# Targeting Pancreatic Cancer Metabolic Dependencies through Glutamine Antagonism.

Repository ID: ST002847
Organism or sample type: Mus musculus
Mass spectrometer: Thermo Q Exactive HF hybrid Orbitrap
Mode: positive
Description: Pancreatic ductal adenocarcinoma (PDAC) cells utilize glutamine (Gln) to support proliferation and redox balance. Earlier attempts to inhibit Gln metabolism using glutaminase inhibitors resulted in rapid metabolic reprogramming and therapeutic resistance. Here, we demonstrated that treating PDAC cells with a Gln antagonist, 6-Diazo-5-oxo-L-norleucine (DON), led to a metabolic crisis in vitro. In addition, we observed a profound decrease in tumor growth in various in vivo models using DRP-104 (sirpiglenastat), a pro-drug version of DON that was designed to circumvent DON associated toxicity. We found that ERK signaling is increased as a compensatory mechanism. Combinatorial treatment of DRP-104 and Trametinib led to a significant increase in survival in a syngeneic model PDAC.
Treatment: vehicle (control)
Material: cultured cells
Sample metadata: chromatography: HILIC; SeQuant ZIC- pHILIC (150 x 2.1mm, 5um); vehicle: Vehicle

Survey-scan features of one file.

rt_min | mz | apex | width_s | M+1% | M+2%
2.68 | 216.733 | 3.8e4 | 16 | - | -
2.71 | 327.007 | 2.4e5 | 23 | - | -
2.71 | 329.005 | 2.1e5 | 26 | - | -
2.71 | 317.304 | 1.8e5 | 33 | - | -
2.71 | 247.226 | 1.7e5 | 21 | - | -
2.71 | 239.128 | 1.5e5 | 17 | - | -
2.71 | 277.179 | 1.2e5 | 17 | - | -
2.71 | 367.269 | 1.1e5 | 19 | - | -
2.71 | 278.247 | 1.0e5 | 31 | - | -
2.71 | 606.448 | 8.9e4 | 37 | - | -
2.71 | 361.294 | 8.8e4 | 27 | - | -
2.71 | 161.096 | 7.8e4 | 36 | - | -
2.71 | 195.065 | 7.7e4 | 17 | - | -
2.71 | 271.226 | 7.3e4 | 18 | - | -
2.71 | 471.104 | 7.3e4 | 39 | - | -
2.71 | 281.247 | 7.2e4 | 14 | - | -
2.71 | 283.282 | 6.2e4 | 26 | - | -
2.71 | 121.886 | 6.2e4 | 42 | - | -
2.71 | 381.340 | 6.1e4 | 24 | - | -
2.71 | 756.589 | 5.1e4 | 7 | - | -
2.71 | 326.178 | 5.1e4 | 14 | - | -
2.71 | 317.211 | 5.0e4 | 20 | - | -
2.71 | 267.195 | 4.9e4 | 12 | - | -
2.71 | 277.216 | 4.9e4 | 14 | - | -
2.71 | 703.543 | 4.6e4 | 10 | - | -
2.74 | 524.297 | 1.8e5 | 32 | 28 | -
2.74 | 221.117 | 1.5e5 | 23 | - | -
2.74 | 206.103 | 1.4e5 | 12 | - | -
2.74 | 442.336 | 1.3e5 | 22 | - | -
2.74 | 311.185 | 1.2e5 | 17 | - | -
2.74 | 525.373 | 1.2e5 | 43 | - | -
2.74 | 705.581 | 1.1e5 | 17 | - | -
2.74 | 601.333 | 8.8e4 | 35 | - | -
2.74 | 250.159 | 8.2e4 | 10 | - | -
2.74 | 297.242 | 8.0e4 | 16 | - | -
2.74 | 279.231 | 7.7e4 | 23 | - | -
2.74 | 295.190 | 7.5e4 | 24 | - | -
2.74 | 253.216 | 5.9e4 | 17 | - | -
2.74 | 473.102 | 5.4e4 | 14 | - | -
2.74 | 269.211 | 5.3e4 | 19 | - | -
